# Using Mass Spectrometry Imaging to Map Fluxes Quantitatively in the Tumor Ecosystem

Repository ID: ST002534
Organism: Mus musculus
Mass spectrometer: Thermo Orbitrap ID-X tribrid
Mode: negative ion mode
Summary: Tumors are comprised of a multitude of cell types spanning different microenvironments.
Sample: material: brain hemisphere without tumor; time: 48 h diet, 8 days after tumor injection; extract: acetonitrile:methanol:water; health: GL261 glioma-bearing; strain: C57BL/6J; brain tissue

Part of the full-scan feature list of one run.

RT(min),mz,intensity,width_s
7.42,395.064,7.0e3,9
7.42,236.988,6.5e3,11
7.42,201.038,6.2e3,13
7.42,122.907,5.8e3,17
7.42,124.007,5.5e3,13
7.42,261.038,5.1e3,9
7.42,314.965,4.8e3,11
7.42,276.895,4.6e3,24
7.42,161.009,4.3e3,28
7.42,274.873,4.0e3,13
7.42,355.009,3.9e3,9
7.42,90.028,3.9e3,19
7.42,283.030,3.5e3,11
7.42,435.118,3.1e3,9
7.42,366.109,2.8e3,9
7.42,259.014,2.8e3,9
7.42,279.567,2.7e3,6
7.42,221.012,2.7e3,11
7.42,356.861,2.7e3,17
7.42,263.039,2.4e3,7
7.42,381.085,2.1e3,7
7.42,171.006,2.0e3,15
7.42,78.967,2.0e3,24
7.42,340.971,1.9e3,7
7.42,414.976,1.6e3,9
7.42,235.913,1.5e3,23
7.42,127.051,1.4e3,57
7.45,253.057,2.6e4,11
7.45,205.035,2.0e4,7
7.45,193.035,1.9e4,13
7.45,252.924,1.5e4,25
7.45,560.142,1.1e4,11
7.45,191.020,9.8e3,17
7.45,132.030,8.2e3,19
7.45,83.025,6.2e3,17
7.45,75.962,5.6e3,13
7.45,361.007,5.2e3,9
7.45,312.891,4.9e3,25
7.45,378.981,2.8e3,7
7.45,96.009,2.1e3,30
7.45,314.890,2.1e3,38
7.45,416.966,2.0e3,7
7.45,142.051,2.0e3,17
7.45,308.058,2.0e3,21
7.45,253.924,1.9e3,13
7.45,241.031,1.6e3,7
7.48,166.054,1.1e4,17
7.48,99.926,6.7e3,9
7.48,92.022,6.5e3,22
7.48,91.040,2.6e3,19
7.48,152.986,2.4e3,8
7.51,189.052,1.2e4,8
7.51,154.947,7.2e3,9
7.51,154.062,5.8e3,13
7.51,356.862,1.8e3,12
7.51,267.072,1.4e3,40
7.54,172.958,1.5e4,8
7.54,242.052,8.5e3,11
7.54,104.043,8.3e3,10
7.54,100.986,6.6e3,13
7.54,179.019,5.7e3,8
7.54,75.009,5.5e3,8
7.54,157.123,4.9e3,17
7.54,119.035,4.8e3,10
7.54,117.929,4.3e3,13
7.54,147.030,4.2e3,35
7.54,92.025,3.7e3,15
7.54,178.051,3.6e3,13
7.54,77.970,3.4e3,10
7.54,118.951,3.4e3,19
7.54,144.975,3.1e3,15
7.54,78.967,2.9e3,13
7.54,467.036,2.8e3,10
7.54,159.965,2.7e3,23
7.54,87.003,2.5e3,29
7.54,387.010,2.3e3,8
7.54,196.928,2.3e3,8
7.54,199.170,2.3e3,24
7.54,96.985,2.0e3,12
7.54,295.067,2.0e3,19
7.54,367.010,1.9e3,10
7.54,118.998,1.8e3,8
7.54,103.999,1.8e3,23
7.54,260.125,1.7e3,12
7.54,118.927,1.4e3,44
7.58,289.033,2.8e4,12
7.58,134.047,1.4e4,10
7.58,168.991,5.9e3,12
7.58,149.045,3.3e3,10
7.58,121.041,3.1e3,19
7.58,136.962,2.9e3,33
7.58,121.029,2.8e3,19
7.58,90.971,2.7e3,10
7.58,80.965,2.5e3,13
7.58,158.944,2.5e3,15
7.58,189.004,1.8e3,17
7.58,294.915,1.7e3,40
7.58,246.968,1.7e3,8
7.58,238.910,1.5e3,12
7.61,241.012,2.5e4,12
7.61,231.135,1.7e4,12
7.61,76.969,1.7e4,33
7.61,319.043,1.6e4,10
7.61,75.962,7.2e3,25
7.61,92.022,6.6e3,12
7.61,154.062,6.6e3,13
7.61,118.918,5.2e3,29
7.61,330.902,4.2e3,23
7.61,180.952,3.6e3,35
7.61,535.038,3.4e3,13
7.61,175.025,3.3e3,23
7.61,74.025,2.8e3,12
7.61,125.900,2.7e3,46
7.61,111.009,2.2e3,24
7.61,253.117,2.2e3,8
7.61,166.957,2.1e3,12
7.61,129.056,1.9e3,52
7.61,91.030,1.8e3,25
7.61,143.107,1.5e3,24
7.61,276.980,1.5e3,12
7.64,174.957,3.0e4,12
7.64,93.001,2.8e4,32
7.64,166.054,1.5e4,15
7.64,149.045,9.8e3,10
7.64,221.060,8.9e3,10
7.64,587.030,8.7e3,10
7.64,266.088,6.9e3,10
7.64,270.813,5.3e3,44
7.64,93.000,4.7e3,23
7.64,123.902,4.1e3,8
7.64,685.005,4.1e3,8
7.64,281.249,3.6e3,57
7.64,131.035,2.8e3,30
7.64,116.959,2.4e3,15
7.64,116.035,2.3e3,21
7.64,116.071,2.2e3,30
7.64,348.912,2.1e3,15
7.64,227.202,2.1e3,42
7.64,155.947,2.1e3,13
7.64,113.036,1.9e3,17
7.64,87.045,1.7e3,26
7.64,233.030,1.7e3,32
7.64,236.105,1.6e3,38
7.64,122.967,1.5e3,17
7.67,179.020,2.9e4,12
7.67,362.042,2.7e4,10
7.67,191.020,1.2e4,17
7.67,282.020,9.8e3,10
7.67,117.019,2.9e3,41
7.67,162.982,2.4e3,34
7.67,481.051,2.2e3,8
7.67,609.013,1.5e3,8
7.71,283.264,1.5e4,52
7.71,83.025,8.1e3,31
7.71,289.116,4.2e3,8
7.71,251.041,3.0e3,27
7.71,111.020,1.9e3,32
7.71,155.002,1.8e3,39
7.71,145.062,1.7e3,10
7.71,558.004,1.5e3,10
7.74,180.522,1.8e4,8
7.74,96.968,1.6e4,13
7.74,460.028,1.6e4,12
7.74,725.110,1.2e4,10
7.74,440.028,9.8e3,12
7.74,482.010,7.7e3,12
7.74,747.090,5.8e3,8
7.74,538.014,3.5e3,12
7.74,519.996,3.5e3,12
7.74,282.085,3.4e3,12
7.74,259.013,3.3e3,13
7.74,400.007,3.0e3,10
7.74,142.051,2.3e3,42
7.74,175.036,2.3e3,8
7.74,90.513,2.2e3,12
7.74,105.044,1.6e3,12
7.74,303.233,1.5e3,41
7.74,169.098,1.5e3,17
7.77,154.947,2.0e4,17
7.77,406.015,6.1e3,13
7.77,425.081,5.9e3,15
7.77,165.040,2.1e3,29
7.77,503.992,2.1e3,13
7.77,161.045,1.9e3,17
7.77,462.011,1.8e3,10
7.77,84.009,1.7e3,14
7.77,579.987,1.5e3,12
7.80,235.954,1.7e4,33
7.80,209.030,1.1e4,27
7.80,536.070,5.4e3,10
7.80,121.041,3.6e3,37
7.80,168.981,1.9e3,10
7.80,114.056,1.8e3,31
7.80,427.996,1.5e3,10
7.83,118.997,1.4e4,14
7.83,117.929,5.1e3,12
7.83,123.902,5.0e3,25
7.83,237.125,4.9e3,46
7.83,118.951,2.3e3,21
7.83,252.983,2.2e3,14
